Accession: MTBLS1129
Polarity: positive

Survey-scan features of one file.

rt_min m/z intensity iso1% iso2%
7.16 752.515 3.3e3 - -
7.16 788.604 3.0e3 - -
7.16 371.766 5.4e3 - -
7.16 523.246 4.2e3 30 -
7.17 507.272 1.6e4 28 13
7.17 358.294 1.3e4 - -
7.17 428.334 5.0e3 - -
7.18 530.353 1.1e4 28 -
7.18 411.307 7.0e3 - -
7.18 399.769 6.4e3 - -
7.19 371.264 1.2e4 - -
7.19 471.136 6.4e3 28 -
7.19 450.293 5.0e3 - -
7.20 409.166 1.4e4 22 -
7.20 426.154 5.7e3 - -
7.20 441.103 5.6e3 32 -
7.20 709.496 3.9e3 - -
7.20 201.162 3.2e3 - -
7.20 628.539 3.0e3 - -
7.20 303.545 2.1e4 - -
7.20 780.549 1.6e4 40 -
7.20 665.385 1.0e4 41 -
7.20 806.563 7.7e3 37 -
7.20 247.170 6.4e3 17 -
7.20 388.391 5.6e3 31 -
7.20 221.154 5.2e3 - -
7.20 233.152 5.1e3 - -
7.20 207.136 5.1e3 - -
7.20 683.356 4.7e3 - -
7.20 832.581 4.4e3 53 -
7.20 384.238 4.2e3 - -
7.20 363.150 3.4e3 - -
7.20 131.085 3.3e3 - -
7.21 357.147 1.6e4 - -
7.21 247.167 6.4e3 17 -
7.21 356.148 5.7e3 - -
7.21 727.355 5.6e3 53 26
7.21 175.147 5.2e3 - -
7.21 128.062 4.9e3 - -
7.21 189.164 4.8e3 - -
7.21 115.053 4.7e3 - -
7.21 345.172 4.2e3 - -
7.21 243.210 3.9e3 - -
7.21 161.132 3.5e3 - -
7.21 183.116 3.2e3 - -
7.21 193.120 3.2e3 - -
7.21 811.602 3.1e3 - -
7.21 751.399 6.7e3 43 -
7.21 322.269 5.3e3 - -
7.21 727.562 3.6e3 - -
7.21 218.148 3.5e3 - -
7.21 135.116 3.2e3 - -
7.22 353.265 7.2e3 - -
7.22 461.233 5.8e3 - -
7.22 466.549 1.8e4 - -
7.22 252.640 1.4e4 - -
7.22 504.277 8.1e3 25 -
7.22 261.127 4.9e3 - -
7.23 294.314 5.5e3 23 -
7.23 354.278 4.2e3 - -
7.24 381.293 4.7e3 - -
7.24 471.328 3.0e3 - -
7.24 767.406 3.8e3 47 -
7.24 564.261 3.3e3 30 -
7.25 104.106 9.8e3 - -
7.25 274.673 4.2e3 - -
7.25 482.418 3.3e3 - -
7.26 788.620 3.4e3 - -
7.26 811.605 3.4e3 - -
7.26 548.295 8.4e3 25 -
7.26 341.305 4.6e3 36 -
7.26 428.333 4.4e3 - -
7.26 445.122 4.0e3 - -
7.26 460.273 3.4e3 - -
7.27 485.112 2.2e4 38 26
7.27 445.118 4.4e3 41 -
7.27 282.635 3.8e3 - -
7.27 437.188 3.3e3 - -
7.27 425.211 4.6e3 - -
7.27 383.277 4.1e3 - -
7.27 460.267 3.1e3 - -
7.28 317.179 2.2e4 20 -
7.28 301.201 5.5e3 34 -
7.28 335.151 1.2e4 22 35
7.28 225.911 9.5e3 15 -
7.28 261.219 7.8e3 19 -
7.28 128.019 3.8e3 - -
7.29 385.297 6.3e3 - -
7.29 385.163 3.5e3 - -
7.29 790.566 3.4e3 - -
7.29 372.265 3.3e3 - -
7.29 705.587 6.7e3 - -
7.30 751.410 1.3e4 42 -
7.30 384.308 9.9e3 - -
7.30 340.393 9.6e3 - -
7.31 492.345 9.8e3 - -
7.31 450.297 5.6e3 - -
7.31 167.987 3.7e3 - -
7.31 746.593 3.2e3 - -
7.31 383.201 3.0e3 - -
7.32 337.272 9.3e3 - -
7.32 355.283 6.7e3 - -
7.32 439.234 5.6e3 21 -
7.33 377.265 9.8e3 - -
7.33 263.237 9.6e3 - -
7.33 428.329 6.7e3 - -
7.33 245.224 5.5e3 - -
7.33 367.281 1.8e4 20 -
7.33 256.259 3.8e3 - -
7.33 534.385 3.3e3 - -
7.35 100.510 4.2e3 - -
7.35 471.330 3.1e3 - -
7.36 811.601 3.9e3 - -
7.36 186.981 3.6e3 - -
7.37 361.235 1.5e4 - -
7.37 412.287 1.0e4 - -
7.37 344.261 9.8e3 19 -
7.37 311.256 5.3e3 - -
7.37 348.286 1.3e4 24 -
7.37 383.205 4.1e3 - -
7.37 746.599 3.7e3 - -
7.37 411.290 3.5e3 - -
7.38 217.104 8.8e3 - -
7.38 143.959 6.9e3 - -
7.38 406.265 5.3e3 - -
7.38 412.781 3.1e3 - -
7.39 125.084 1.0e4 - -
7.39 225.911 7.9e3 17 -
7.39 428.336 6.5e3 - -
7.39 516.384 4.2e3 - -
7.39 166.106 4.1e3 - -
7.39 606.554 3.4e3 27 -
7.39 752.405 3.3e3 - -
7.40 184.985 8.7e3 - -
7.40 343.787 5.7e3 - -
7.40 362.238 3.7e3 - -
7.40 138.102 3.3e3 - -
7.40 751.392 8.4e3 - -
7.40 229.139 5.9e3 - -
7.40 149.082 5.1e3 - -
7.40 478.328 4.6e3 27 -
7.40 145.954 3.3e3 - -
7.41 99.513 9.8e3 - -
7.41 229.142 6.1e3 - -
7.41 284.910 3.3e3 - -
7.41 111.091 3.2e3 - -
7.41 560.412 3.1e3 - -
7.41 340.284 7.1e3 - -
7.41 201.975 3.3e3 - -
7.41 109.075 3.2e3 - -
7.42 788.604 4.6e3 - -
7.43 280.098 3.8e3 - -
7.43 515.357 3.5e3 - -
7.43 709.490 3.8e3 - -
7.44 435.181 9.4e3 - -
7.44 402.302 3.4e3 - -
7.45 735.392 1.4e4 - -
7.45 389.176 8.8e3 - -
7.45 199.187 8.3e3 - -
7.45 287.201 6.6e3 - -
7.45 294.227 6.5e3 - -
7.45 737.390 5.0e3 50 -
7.45 754.540 4.7e3 33 -
7.45 201.163 4.3e3 - -
7.46 832.578 1.7e4 41 -
7.46 717.415 1.4e4 41 -
7.46 215.179 9.9e3 - -
7.46 723.431 9.4e3 44 -
7.46 804.553 8.5e3 38 -
7.46 756.541 8.4e3 29 -
7.46 380.315 8.0e3 25 -
7.46 283.203 6.5e3 32 -
7.46 233.152 5.9e3 - -
7.46 382.164 5.5e3 - -
7.46 161.132 5.1e3 - -
7.46 453.157 4.8e3 - -
7.46 129.069 4.8e3 - -
7.46 207.137 4.6e3 - -
7.46 441.198 4.1e3 22 -
7.46 424.170 3.8e3 - -
7.46 205.120 3.8e3 - -
7.46 91.054 3.8e3 - -
7.46 117.069 3.8e3 - -
7.46 218.148 3.7e3 - -
7.46 203.180 3.5e3 - -
7.46 165.069 3.4e3 - -
7.46 159.116 3.3e3 - -
7.46 741.534 3.1e3 70 -
7.46 169.100 3.1e3 - -
7.46 383.167 1.8e4 25 -
7.46 269.227 1.1e4 18 -
7.46 259.170 1.0e4 - -
7.46 128.062 9.6e3 - -
7.46 115.053 8.8e3 - -
7.46 794.592 8.0e3 - -
7.46 245.154 7.9e3 - -
7.46 452.171 7.4e3 - -
7.46 175.148 6.3e3 - -
7.46 467.117 5.6e3 34 -
7.46 131.085 5.6e3 - -
7.46 145.100 4.8e3 - -
7.46 850.551 4.8e3 39 -
7.46 163.149 4.5e3 - -
7.46 187.111 3.4e3 - -
7.46 402.295 3.3e3 - -
7.46 119.084 3.3e3 - -
7.46 835.660 3.1e3 53 -
7.47 273.183 6.3e3 - -
7.47 370.274 5.1e3 - -
7.47 790.558 4.4e3 - -
7.47 419.203 3.5e3 - -
7.47 306.249 4.7e3 - -
7.47 752.536 4.0e3 - -
7.47 515.352 3.6e3 - -
7.48 679.416 5.7e3 37 -
7.48 629.547 3.0e3 - -
7.49 732.554 3.1e3 - -
7.50 142.982 5.1e3 - -
7.50 383.277 4.2e3 - -
7.50 280.095 4.1e3 - -
7.50 217.104 6.7e3 - -
7.50 428.335 5.2e3 - -
7.50 709.495 4.3e3 - -
7.50 460.269 3.3e3 - -
7.51 241.884 8.9e3 - -
7.51 310.310 8.6e3 - -
7.51 132.054 4.8e3 - -
7.51 77.037 4.5e3 - -
7.51 215.093 5.0e3 - -
7.52 443.315 1.1e4 - -
7.52 255.232 1.0e4 - -
7.52 359.239 4.0e3 - -
7.53 352.178 2.1e4 19 36
7.53 311.151 2.1e4 24 38
7.53 334.205 7.7e3 - -
7.53 318.226 7.0e3 34 -
7.53 293.177 6.4e3 - -
7.53 548.376 3.6e3 - -
7.53 732.560 3.5e3 39 -
7.54 494.316 6.8e3 20 -
7.55 377.185 7.3e3 47 -
7.55 753.366 3.6e3 - -
7.55 378.185 3.3e3 - -
7.56 735.670 1.2e4 - -
7.56 738.398 1.2e4 - -
7.56 804.397 7.1e3 53 -
7.56 159.076 6.7e3 - -
7.56 787.406 4.0e3 - -
7.56 721.190 1.4e4 - -
7.56 455.180 1.2e4 - -
7.56 368.701 5.0e3 - -
7.56 484.471 4.5e3 31 -
7.56 325.139 3.7e3 - -
7.57 757.375 8.2e3 37 -
7.57 452.314 4.6e3 - -
7.57 787.415 3.8e3 - -
7.57 777.386 3.8e3 - -
7.57 400.167 3.5e3 - -
7.57 703.447 3.4e3 - -
7.57 307.669 1.2e4 - -
7.57 398.263 1.1e4 - -
7.57 633.518 9.5e3 41 -
7.57 378.297 7.2e3 - -
7.57 414.296 5.6e3 - -
7.57 582.370 5.1e3 - -
7.57 376.282 5.0e3 - -
7.57 443.118 4.3e3 - -
7.57 399.259 4.0e3 - -
7.57 831.564 3.5e3 - -
7.57 163.999 3.1e3 - -
7.58 223.167 2.0e4 - -
7.58 115.053 1.7e4 - -
7.58 171.116 1.5e4 - -
7.58 209.152 1.3e4 - -
7.58 135.116 1.3e4 - -
7.58 199.146 1.2e4 - -
7.58 191.179 1.2e4 17 -
7.58 175.148 1.1e4 - -
7.58 308.718 1.0e4 - -
7.58 121.100 1.0e4 - -
7.58 717.679 1.0e4 - -
7.58 411.180 1.0e4 24 -
7.58 755.373 1.0e4 - -
7.58 577.520 9.6e3 39 -
7.58 163.148 8.7e3 - -
7.58 167.106 8.4e3 - -
7.58 149.095 8.4e3 - -
7.58 213.164 7.3e3 - -
7.58 606.553 7.2e3 27 -
7.58 243.210 7.1e3 - -
7.58 157.100 6.6e3 - -
7.58 241.194 5.5e3 - -
7.58 307.439 5.3e3 - -
7.58 168.080 4.6e3 - -
7.58 153.088 4.4e3 - -
7.58 370.279 4.4e3 - -
7.58 559.385 4.2e3 - -
7.58 107.084 4.0e3 - -
7.58 753.602 3.9e3 - -
7.58 109.101 3.4e3 - -
7.58 179.106 3.2e3 - -
7.58 909.547 3.2e3 54 -
7.58 744.423 3.1e3 - -
7.58 128.062 2.0e4 - -
7.58 223.170 2.0e4 14 -
7.58 245.224 2.0e4 21 -
7.58 203.179 1.9e4 16 -
7.58 131.086 1.7e4 - -
7.58 249.185 1.6e4 - -
7.58 185.131 1.5e4 - -
7.58 177.163 1.4e4 18 -
7.58 609.487 1.3e4 - -
7.58 365.179 1.2e4 - -
7.58 91.053 1.1e4 - -
7.58 189.126 1.0e4 - -
7.58 346.271 1.0e4 - -
7.58 145.101 1.0e4 - -
7.58 105.069 9.8e3 - -
7.58 193.123 9.6e3 - -
7.58 728.567 9.5e3 - -
7.58 147.116 9.4e3 - -
7.58 137.132 8.5e3 - -
7.58 117.069 8.4e3 - -
7.58 173.131 8.1e3 - -
7.58 309.769 8.0e3 - -
7.58 489.359 7.8e3 - -
7.58 187.146 6.6e3 - -
7.58 358.166 6.2e3 - -
7.58 818.590 6.0e3 36 -
7.58 218.154 5.6e3 - -
7.58 181.121 5.6e3 - -
7.58 143.084 5.5e3 - -
7.58 241.197 5.3e3 - -
7.58 195.138 5.1e3 - -
7.58 755.532 4.7e3 - -
7.58 208.139 4.7e3 - -
7.58 601.514 4.6e3 - -
7.58 153.093 4.4e3 - -
7.58 653.435 4.2e3 53 -
7.58 339.285 4.2e3 - -
7.58 740.556 4.1e3 - -
7.58 449.136 4.1e3 - -
7.58 116.060 3.7e3 - -
7.58 404.315 3.6e3 - -
7.58 95.085 3.5e3 - -
7.58 502.497 3.5e3 - -
7.58 264.268 3.4e3 - -
7.58 347.185 3.2e3 - -
7.59 669.417 2.2e4 40 -
7.59 627.533 1.8e4 47 -
7.59 418.330 1.2e4 - -
7.59 440.313 1.1e4 - -
7.59 689.388 1.0e4 46 28
7.59 133.100 8.7e3 - -
7.59 129.069 8.7e3 - -
7.59 119.084 8.5e3 - -
7.59 151.148 8.3e3 - -
7.59 706.587 7.8e3 - -
7.59 629.547 6.5e3 38 26
7.59 271.282 6.0e3 - -
7.59 231.176 5.8e3 - -
7.59 205.193 5.4e3 - -
7.59 441.304 4.5e3 - -
7.59 689.559 3.3e3 51 -
7.59 605.549 1.8e4 - -
7.59 677.342 1.6e4 39 14
7.59 876.575 7.5e3 - -
7.59 575.500 6.0e3 - -
7.59 796.590 6.0e3 - -
7.59 462.297 5.7e3 - -
7.59 836.661 5.2e3 - -
7.59 337.103 5.1e3 - -
7.59 471.332 4.6e3 - -
7.59 625.521 4.5e3 - -
7.59 515.358 4.3e3 - -
7.59 480.347 4.2e3 - -
7.59 599.503 4.0e3 - -
7.59 823.364 3.7e3 - -
7.59 162.100 3.2e3 - -
7.60 417.199 1.8e4 21 -
7.60 603.533 1.5e4 42 -
7.60 782.851 1.3e4 - -
7.60 725.831 8.6e3 - -
7.60 485.186 8.3e3 - -
7.60 429.156 4.1e3 - -
7.60 688.394 9.7e3 - -
7.60 450.290 9.4e3 24 -
7.60 812.611 7.3e3 - -
7.60 813.684 6.7e3 53 -
7.60 716.398 4.0e3 - -
7.61 428.316 1.1e4 28 -
7.61 874.556 3.6e3 - -
7.61 425.286 1.5e4 22 -
7.61 472.356 3.3e3 - -
7.62 426.297 3.1e3 - -
7.62 284.913 3.2e3 - -
7.63 133.063 4.0e3 - -
7.63 284.910 3.0e3 - -
7.64 406.266 6.0e3 - -
7.64 185.115 5.3e3 - -
